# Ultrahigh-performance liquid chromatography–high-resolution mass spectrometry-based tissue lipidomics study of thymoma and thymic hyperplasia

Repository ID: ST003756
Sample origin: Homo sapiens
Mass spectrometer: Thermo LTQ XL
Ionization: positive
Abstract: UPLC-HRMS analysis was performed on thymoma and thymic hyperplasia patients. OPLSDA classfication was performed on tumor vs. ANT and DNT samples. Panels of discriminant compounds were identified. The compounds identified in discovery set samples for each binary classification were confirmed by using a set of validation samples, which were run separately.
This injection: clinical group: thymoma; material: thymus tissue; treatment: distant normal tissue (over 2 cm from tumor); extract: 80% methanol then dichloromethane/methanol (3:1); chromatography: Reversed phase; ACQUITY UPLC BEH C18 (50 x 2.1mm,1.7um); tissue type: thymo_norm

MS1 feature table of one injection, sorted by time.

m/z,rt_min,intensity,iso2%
144.065,14.28,9.2e3,-
273.493,14.28,6.7e3,-
876.725,14.28,3.8e3,-
203.674,14.28,3.8e3,-
732.588,14.29,1.0e4,-
203.423,14.29,7.2e3,-
951.631,14.29,4.4e3,-
835.663,14.31,5.2e4,11
883.644,14.31,1.8e4,-
196.824,14.31,1.1e4,-
488.392,14.31,1.0e4,-
836.682,14.31,6.8e3,-
790.630,14.33,8.0e4,-
813.720,14.33,2.4e4,-
813.643,14.33,1.9e4,18
972.731,14.33,1.7e4,34
851.636,14.33,6.5e3,-
813.155,14.33,5.5e3,-
822.678,14.33,4.8e3,-
429.361,14.33,4.2e3,-
198.711,14.34,9.2e3,-
813.612,14.34,8.4e3,-
782.649,14.34,4.9e3,-
874.710,14.34,3.9e3,-
892.675,14.34,3.6e3,-
816.644,14.36,5.5e4,12
925.615,14.36,7.2e3,-
842.659,14.36,6.4e3,-
788.789,14.36,4.3e3,-
849.696,14.36,3.7e3,-
632.632,14.38,4.0e4,-
857.628,14.38,3.5e4,11
639.638,14.38,1.3e4,-
196.920,14.38,1.2e4,-
692.672,14.38,9.7e3,-
788.603,14.38,9.6e3,-
792.635,14.38,7.7e3,-
198.715,14.38,7.7e3,-
197.170,14.38,5.9e3,-
886.582,14.38,5.8e3,-
794.835,14.38,5.4e3,-
788.816,14.38,5.0e3,-
616.561,14.38,4.3e3,-
618.275,14.38,3.8e3,-
769.657,14.38,3.7e3,-
576.569,14.38,3.7e3,-
946.715,14.39,4.1e4,14
839.697,14.39,4.0e4,13
196.819,14.39,1.3e4,-
799.644,14.39,1.0e4,-
825.620,14.39,9.8e3,-
675.637,14.39,8.1e3,-
788.808,14.39,3.9e3,-
125.985,14.39,3.8e3,-
198.705,14.39,3.7e3,-
866.662,14.39,3.6e3,-
787.522,14.41,9.5e3,-
966.056,14.41,4.0e3,-
315.449,14.41,3.6e3,-
814.652,14.42,6.0e3,-
628.599,14.42,5.0e3,-
686.554,14.42,4.0e3,-
691.669,14.44,2.2e4,-
814.664,14.44,8.6e3,-
642.576,14.44,5.1e3,-
223.148,14.44,3.7e3,-
132.065,14.44,3.5e3,-
665.653,14.46,4.2e4,-
752.637,14.46,9.2e3,-
664.585,14.46,9.1e3,-
273.493,14.46,8.2e3,-
602.584,14.46,5.1e3,-
196.821,14.47,1.1e4,-
494.563,14.47,9.7e3,-
654.564,14.47,6.9e3,-
780.632,14.47,6.5e3,-
545.458,14.47,5.9e3,-
244.190,14.47,4.4e3,-
1000.811,14.47,4.2e3,-
834.679,14.47,4.0e3,-
504.511,14.47,3.6e3,-
198.718,14.47,3.6e3,-
780.668,14.49,1.1e4,-
701.251,14.49,6.3e3,-
614.596,14.49,5.5e3,-
656.615,14.49,3.7e3,-
523.598,14.51,8.1e3,-
698.253,14.52,5.3e4,26
196.823,14.52,1.1e4,-
658.622,14.52,6.8e3,-
626.569,14.52,5.7e3,-
944.752,14.52,4.9e3,-
808.663,14.52,4.6e3,-
425.361,14.52,4.4e3,-
544.455,14.54,2.2e4,-
781.672,14.54,5.9e3,-
1069.848,14.54,5.4e3,-
629.552,14.54,4.3e3,-
843.663,14.54,3.8e3,-
810.679,14.56,3.2e4,10
800.613,14.56,1.6e4,15
928.756,14.56,1.1e4,-
957.790,14.56,1.0e4,-
632.607,14.56,8.0e3,-
470.419,14.56,5.7e3,-
416.371,14.56,5.4e3,-
654.600,14.56,4.7e3,-
779.657,14.56,4.3e3,-
998.799,14.56,4.3e3,-
326.268,14.56,4.1e3,-
963.801,14.56,4.1e3,-
777.777,14.56,3.9e3,-
246.242,14.56,3.9e3,-
236.113,14.56,3.7e3,-
774.599,14.57,4.4e4,10
827.697,14.57,3.6e4,-
708.611,14.57,2.1e4,-
680.579,14.57,2.0e4,-
198.706,14.57,5.3e3,-
139.050,14.57,4.6e3,-
118.122,14.57,4.3e3,-
748.582,14.57,4.0e3,-
196.154,14.57,3.8e3,-
806.684,14.59,7.6e3,-
634.622,14.59,5.0e3,-
824.612,14.59,4.9e3,-
706.595,14.61,1.3e4,-
734.627,14.61,1.2e4,-
954.771,14.61,7.5e3,-
778.654,14.61,6.8e3,-
962.797,14.61,6.5e3,-
741.640,14.61,5.5e3,-
924.783,14.62,9.4e3,37
674.541,14.62,4.9e3,-
139.122,14.62,4.0e3,-
725.673,14.62,3.9e3,-
522.595,14.64,2.8e4,-
100.111,14.64,1.4e4,-
1122.783,14.64,8.5e3,-
806.645,14.64,7.9e3,-
1045.847,14.64,7.7e3,-
718.595,14.64,7.4e3,-
638.652,14.64,6.5e3,-
990.828,14.64,5.5e3,-
592.600,14.64,5.1e3,-
973.785,14.64,4.5e3,-
766.653,14.66,4.0e4,-
572.486,14.66,1.6e4,-
740.637,14.66,1.2e4,-
951.802,14.66,1.1e4,-
600.517,14.66,7.7e3,-
158.964,14.66,7.1e3,-
220.039,14.66,7.0e3,-
908.766,14.66,7.0e3,-
771.607,14.66,6.3e3,-
172.096,14.66,6.1e3,-
927.744,14.66,4.2e3,-
177.033,14.67,7.1e4,-
794.685,14.67,5.0e4,12
978.830,14.67,8.5e3,-
196.824,14.67,7.8e3,-
593.595,14.67,5.5e3,-
609.627,14.67,4.2e3,-
642.564,14.67,3.9e3,-
849.698,14.67,3.5e3,-
820.700,14.69,2.7e4,-
550.626,14.69,1.5e4,-
793.672,14.69,1.3e4,-
768.670,14.69,1.2e4,-
972.783,14.69,6.5e3,-
822.702,14.69,4.3e3,-
836.693,14.69,4.2e3,-
854.742,14.69,3.9e3,-
712.606,14.69,3.7e3,-
660.638,14.71,3.3e4,-
860.268,14.71,1.8e4,41
846.619,14.71,1.7e4,-
532.543,14.71,6.3e3,-
883.248,14.71,5.5e3,-
518.454,14.71,5.0e3,-
834.258,14.71,5.0e3,-
953.817,14.71,4.9e3,-
964.777,14.71,4.1e3,-
962.760,14.71,3.8e3,-
1025.821,14.72,4.4e3,-
885.250,14.72,4.3e3,-
792.669,14.74,2.7e4,-
950.798,14.74,1.8e4,-
821.702,14.74,1.4e4,-
960.729,14.74,8.8e3,-
673.538,14.74,7.3e3,-
979.832,14.74,6.8e3,-
829.704,14.74,5.6e3,-
847.621,14.76,1.1e4,-
196.825,14.76,9.7e3,-
1044.765,14.76,5.2e3,-
926.741,14.76,4.8e3,-
429.356,14.76,4.1e3,-
566.548,14.76,3.7e3,-
878.697,14.77,3.6e4,14
